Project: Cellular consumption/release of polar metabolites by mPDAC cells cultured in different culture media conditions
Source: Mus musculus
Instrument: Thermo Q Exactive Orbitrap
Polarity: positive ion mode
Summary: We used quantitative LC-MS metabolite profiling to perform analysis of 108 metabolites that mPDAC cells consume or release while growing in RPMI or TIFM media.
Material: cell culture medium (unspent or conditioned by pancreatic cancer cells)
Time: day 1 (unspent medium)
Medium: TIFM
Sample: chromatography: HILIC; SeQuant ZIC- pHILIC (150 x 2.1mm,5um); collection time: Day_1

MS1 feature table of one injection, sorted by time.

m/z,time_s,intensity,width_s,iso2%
335.158,525,4.1e4,10,-
128.954,527,4.8e5,35,-
193.134,527,1.8e5,44,-
160.097,527,1.5e5,26,-
950.933,527,9.2e4,7,-
184.064,527,8.0e4,11,-
199.145,527,7.8e4,36,-
213.160,527,7.8e4,31,-
422.870,527,5.4e4,5,-
250.178,527,5.2e4,12,-
335.014,527,5.0e4,8,-
288.193,527,4.4e4,7,-
131.118,527,4.4e4,7,-
408.369,527,4.1e4,11,-
388.343,527,3.8e4,26,-
180.087,528,1.2e5,19,-
112.087,528,8.4e4,20,-
129.103,528,8.3e4,34,-
162.128,528,7.5e4,14,-
279.160,528,7.5e4,24,-
105.068,528,6.8e4,18,-
399.892,528,6.1e4,13,-
444.896,528,6.0e4,11,-
147.081,528,5.9e4,20,-
208.128,528,5.9e4,14,-
209.154,528,4.9e4,23,-
127.922,528,4.0e4,22,-
156.077,529,5.8e5,38,-
415.213,529,1.8e5,45,-
217.111,529,1.5e5,10,-
122.027,529,1.4e5,14,-
226.181,529,1.2e5,28,-
234.118,529,1.2e5,11,-
189.088,529,1.1e5,16,-
228.100,529,7.7e4,13,-
500.891,529,5.3e4,18,-
211.089,529,5.0e4,7,-
203.103,529,5.0e4,25,-
198.124,529,4.8e4,18,-
142.063,529,4.8e4,14,-
284.198,529,4.6e4,11,-
229.119,529,4.4e4,14,-
441.405,529,4.2e4,7,-
391.962,529,3.9e4,24,-
173.129,530,6.7e4,30,-
210.088,530,6.0e4,25,-
208.134,530,5.4e4,34,-
180.102,530,5.0e4,17,-
342.191,530,4.8e4,11,-
152.102,530,4.7e4,10,-
220.065,530,4.3e4,10,-
383.219,530,4.2e4,20,-
648.463,530,4.0e4,13,-
168.077,531,3.1e5,14,-
150.634,531,1.5e5,13,-
280.154,531,1.2e5,17,-
174.097,531,1.0e5,13,-
159.496,531,8.4e4,8,-
154.117,531,8.2e4,10,-
266.101,531,5.9e4,16,-
74.060,531,5.5e4,13,-
162.087,531,5.5e4,6,-
396.917,531,5.4e4,16,-
522.874,531,5.3e4,14,-
266.127,531,5.1e4,7,-
286.734,531,4.4e4,10,-
167.102,531,4.1e4,22,-
289.153,533,4.2e5,14,-
300.260,533,1.8e5,13,-
158.057,533,1.3e5,8,-
162.098,533,1.2e5,11,-
211.130,533,1.2e5,13,-
198.191,533,8.5e4,11,-
148.061,533,7.2e4,18,-
162.094,533,7.2e4,12,-
247.129,533,6.9e4,8,-
85.051,533,4.5e4,17,-
214.181,533,4.1e4,23,-
211.170,533,4.0e4,18,-
350.327,533,3.9e4,29,-
138.092,533,3.7e4,22,-
212.114,534,1.3e5,11,-
197.151,534,8.8e4,16,-
360.324,534,5.7e4,17,-
272.127,534,5.3e4,14,-
192.144,534,5.2e4,13,-
205.069,535,2.0e5,14,-
263.136,535,1.4e5,11,-
647.460,535,6.9e4,38,-
212.129,535,6.8e4,18,-
289.135,535,4.3e4,8,-
133.064,535,3.8e4,11,-
357.136,536,1.7e5,13,-
337.135,536,7.1e4,13,-
151.087,536,4.8e4,11,-
292.153,536,4.7e4,8,-
118.091,536,4.5e4,8,-
177.070,536,4.1e4,26,-
203.016,537,3.1e5,11,-
253.079,537,1.4e5,12,-
260.975,537,8.7e4,11,-
376.898,537,8.6e4,12,-
186.113,537,4.2e4,18,-
240.087,537,4.0e4,8,-
480.955,537,4.0e4,8,-
320.167,539,6.6e5,12,-
687.203,539,2.6e5,13,-
238.993,539,1.7e5,10,-
313.177,539,1.4e5,29,-
226.108,539,9.8e4,24,-
131.082,539,9.5e4,13,-
356.372,539,9.3e4,28,-
302.137,539,7.4e4,13,-
147.077,539,6.7e4,28,-
240.990,539,5.8e4,10,-
149.024,539,4.4e4,31,-
553.836,539,4.3e4,7,-
161.097,540,7.4e4,19,-
319.164,540,6.8e4,10,-
265.159,540,5.8e4,14,-
199.170,540,5.0e4,31,-
583.174,540,4.8e4,12,-
302.157,540,4.7e4,8,-
686.199,540,3.8e4,10,-
181.034,541,1.3e5,10,-
722.979,541,8.4e4,7,-
724.976,541,7.3e4,7,-
709.185,541,4.4e4,11,-
234.186,541,3.8e4,23,-
292.015,541,3.7e4,17,-
718.023,542,2.6e5,18,-
720.020,542,2.1e5,17,-
159.052,542,1.8e5,10,-
722.017,542,1.4e5,18,-
714.029,542,1.3e5,15,-
284.107,542,9.8e4,11,-
176.078,542,9.0e4,11,-
155.082,542,3.8e4,12,-
182.033,543,4.1e4,15,-
318.940,543,4.1e4,11,-
289.335,543,3.9e4,13,-
313.984,545,6.3e4,11,-
555.057,545,3.7e4,7,-
552.061,546,9.1e4,8,-
336.088,546,6.3e4,12,-
717.062,547,6.5e5,13,43
709.074,547,6.1e5,13,-
338.051,547,1.3e5,12,-
353.233,547,1.1e5,15,-
444.057,547,5.6e4,10,-
551.063,547,4.9e4,7,-
285.048,547,4.4e4,11,-
336.054,547,4.3e4,13,-
342.045,547,4.3e4,10,-
79.451,547,4.2e4,12,-
501.056,547,3.7e4,8,-
707.077,548,1.4e5,13,-
873.076,548,1.2e5,7,59
499.058,548,6.6e4,11,-
79.229,548,5.7e4,12,-
607.061,548,5.7e4,7,-
497.061,548,4.8e4,10,-
605.063,548,4.5e4,10,-
79.007,548,4.5e4,10,-
177.044,548,4.5e4,10,-
179.041,548,4.5e4,11,-
550.065,548,3.8e4,8,-
120.066,549,5.3e5,4,-
340.048,549,9.0e4,12,-
872.078,549,8.2e4,10,-
226.069,549,6.2e4,13,-
554.057,549,5.7e4,7,-
871.078,549,5.3e4,12,-
721.055,551,9.8e4,13,-
446.055,552,6.7e4,12,-
196.007,552,4.7e4,12,-
716.026,553,2.2e5,17,-
135.067,553,1.3e5,14,-
159.499,553,8.7e4,9,-
302.072,554,8.6e5,13,-
227.125,554,5.3e5,8,-
280.166,554,2.4e5,11,-
220.119,554,2.1e5,11,-
271.143,554,1.6e5,8,-
209.073,554,1.6e5,7,-
380.049,554,1.4e5,5,-
178.109,554,1.2e5,5,-
144.066,554,8.3e4,6,-
724.014,554,6.4e4,15,-
119.072,555,9.2e5,9,-
147.115,555,8.9e5,11,-
131.091,555,8.3e5,9,-
105.043,555,7.8e5,13,-
136.079,555,5.8e5,6,-
307.027,555,4.6e5,11,-
212.114,555,4.4e5,8,-
149.115,555,2.8e5,6,-
214.100,555,2.3e5,12,-
236.105,555,1.8e5,7,-
383.117,555,1.3e5,7,-
179.104,555,1.1e5,13,-
250.100,555,1.1e5,5,-
80.948,555,9.9e4,6,-
226.108,555,9.6e4,7,-
139.087,555,9.2e4,7,-
306.182,555,9.0e4,5,-
176.093,555,7.8e4,7,-
234.078,556,9.1e5,13,-
244.080,556,6.9e5,11,-
254.116,556,3.8e5,7,-
285.169,556,2.2e5,8,-
125.074,556,1.9e5,11,-
306.031,556,1.5e5,6,-
308.092,556,1.3e5,8,-
261.139,556,1.0e5,8,-
440.386,556,8.8e4,7,-
162.104,558,2.7e5,6,-
358.198,558,2.0e5,6,-
90.092,558,1.6e5,8,-
310.171,558,1.4e5,6,-
215.095,558,9.0e4,7,-
156.102,558,8.7e4,7,-
98.072,558,7.3e4,6,-
332.147,559,8.1e5,8,-
164.030,559,3.8e5,9,-
95.061,559,3.1e5,12,-
120.060,559,2.5e5,5,-
173.137,559,2.0e5,8,-
257.150,559,1.5e5,9,-
86.060,560,3.5e5,7,-
201.137,560,3.0e5,6,-
301.075,560,2.4e5,11,-
99.056,561,4.7e5,13,-
83.753,568,9.7e5,20,-
78.099,568,9.7e5,7,-
72.699,571,9.6e5,7,-
80.151,571,8.5e5,14,-
85.224,572,1.0e6,21,-
98.846,573,9.3e5,15,-
74.252,576,9.6e5,19,-
74.234,578,9.7e5,21,-
85.218,579,1.0e6,20,-
74.230,579,8.6e5,7,-
81.207,580,7.0e5,5,-
130.159,585,9.9e5,66,-
865.301,585,8.2e5,15,-
335.021,586,9.5e5,7,-
106.087,586,3.9e5,6,-
115.618,587,4.3e5,16,-
70.637,588,3.4e5,15,-
124.087,589,8.4e5,14,-
99.056,589,5.4e5,15,-
116.015,589,4.8e5,12,-
250.891,591,6.4e5,9,-
256.784,591,5.8e5,8,-
108.222,591,4.0e5,12,-
72.699,591,3.7e5,11,-
74.244,591,2.9e5,9,-
315.199,592,9.0e5,14,-
119.261,592,8.5e5,13,-
105.085,592,8.2e5,9,-
131.047,592,7.4e5,13,-
662.520,592,5.1e5,13,-
120.102,592,4.7e5,59,-
93.019,592,3.8e5,12,-
358.165,593,5.8e5,16,-
753.776,593,5.8e5,12,-
668.849,593,4.7e5,15,-
384.581,593,4.7e5,12,-
128.011,593,4.3e5,6,-
227.563,593,3.1e5,6,-
130.057,594,1.0e6,11,-
137.074,594,9.8e5,7,-
129.076,594,6.6e5,21,-
294.449,594,5.0e5,6,-
343.098,594,4.9e5,11,-
144.158,594,4.7e5,9,-
194.033,594,4.4e5,11,-
170.744,594,4.3e5,6,-
98.849,594,4.0e5,8,-
117.521,594,3.5e5,6,-
329.141,594,3.2e5,12,-
88.784,594,3.0e5,9,-
131.022,595,8.5e5,12,-
159.437,595,6.3e5,9,-
164.785,595,4.5e5,7,-
136.341,595,4.4e5,7,-
127.021,595,4.2e5,8,-
206.301,595,4.1e5,8,-
261.122,595,3.8e5,12,-
115.976,595,3.2e5,9,-
130.035,597,7.6e5,11,-
130.064,597,6.7e5,15,-
152.111,597,6.3e5,9,-
553.857,597,5.9e5,8,-
152.075,597,5.7e5,12,-
212.140,597,4.8e5,14,-
119.090,597,4.2e5,9,-
90.458,597,2.8e5,11,-
145.045,598,4.3e5,6,-
224.287,598,3.8e5,7,-
128.023,599,2.9e5,12,-
111.505,599,2.5e5,8,-
159.498,600,8.3e5,9,-
379.056,600,4.6e5,6,-
74.249,600,1.7e5,8,-
460.195,601,1.0e6,11,-
398.034,601,3.3e5,9,-
159.440,601,2.8e5,14,-
116.025,601,2.5e5,6,-
85.214,601,1.4e5,9,-
432.239,602,4.1e5,19,-
161.094,602,2.8e5,6,-
87.055,602,2.0e5,9,-
141.114,604,6.2e5,60,-
459.187,604,4.7e5,11,-
157.074,604,1.8e5,18,-
350.420,604,1.7e5,8,-
209.171,604,1.5e5,9,-
172.097,605,4.6e5,12,-
526.053,605,2.9e5,6,-
110.072,605,2.6e5,18,-
150.113,605,2.6e5,6,-
181.128,605,2.1e5,7,-
148.004,606,7.0e5,33,-
186.107,606,3.2e5,12,-
151.008,606,3.0e5,17,-
401.038,606,1.9e5,8,-
205.904,606,1.3e5,9,-
72.045,606,1.2e5,11,-
155.043,607,5.5e5,18,-
179.084,607,2.9e5,8,-
219.077,607,2.8e5,9,-
164.121,607,2.4e5,12,-
163.108,607,1.8e5,9,-
116.071,607,1.8e5,14,-
228.118,607,1.6e5,13,-
159.057,607,1.6e5,9,-
104.074,608,7.4e5,15,-
178.123,608,2.5e5,7,-
100.112,608,8.5e4,10,-
128.071,610,7.6e5,17,-
146.082,610,7.2e5,30,-
169.986,610,4.0e5,13,-
355.369,610,3.2e5,22,-
166.098,610,3.1e5,21,-
143.082,610,1.2e5,8,-
340.349,610,9.1e4,7,-
104.075,611,7.5e5,10,-
104.076,611,3.1e5,10,-
90.074,611,2.9e5,11,-
164.067,611,2.6e5,18,-
166.108,611,2.4e5,19,-
180.160,611,2.3e5,21,-
145.098,611,2.1e5,17,-
152.102,611,2.0e5,7,-
173.121,611,1.8e5,8,-
211.013,611,1.8e5,7,-
104.078,611,1.7e5,9,-
160.097,611,1.3e5,11,-
102.128,611,1.3e5,8,-
104.043,611,1.1e5,8,-
286.153,612,2.8e5,6,-
104.081,612,2.3e5,6,-
391.285,612,2.0e5,14,-
195.122,612,1.9e5,12,-
104.062,612,1.9e5,7,-
267.098,612,1.8e5,10,-
295.001,612,1.6e5,8,-
210.098,612,1.5e5,10,-
172.990,612,1.4e5,11,-
219.098,613,4.4e5,12,-
241.155,613,3.9e5,27,-
339.346,613,3.3e5,18,-
169.134,613,2.5e5,18,-
203.053,613,1.6e5,8,-
115.089,613,1.5e5,10,-
199.181,613,1.4e5,12,-
280.166,613,1.4e5,8,-
174.076,614,3.2e5,19,-
248.135,614,2.5e5,8,-
310.239,614,1.2e5,5,-
105.043,615,6.3e5,13,-
318.125,615,5.5e5,8,-
209.135,615,3.1e5,9,-
365.106,615,1.5e5,6,-
315.159,617,5.7e5,18,-
88.040,617,1.9e5,4,-
76.076,617,1.8e5,8,-
292.152,619,3.9e5,7,-
98.984,619,3.6e5,4,-
95.061,619,2.6e5,26,-
91.050,620,2.4e5,8,-
159.489,621,9.9e5,11,-
427.107,621,8.3e5,8,-
221.080,621,6.7e5,8,-
125.071,621,3.8e5,37,-
637.984,623,7.3e5,19,-
159.433,623,5.1e5,16,-
350.420,623,3.8e5,7,-
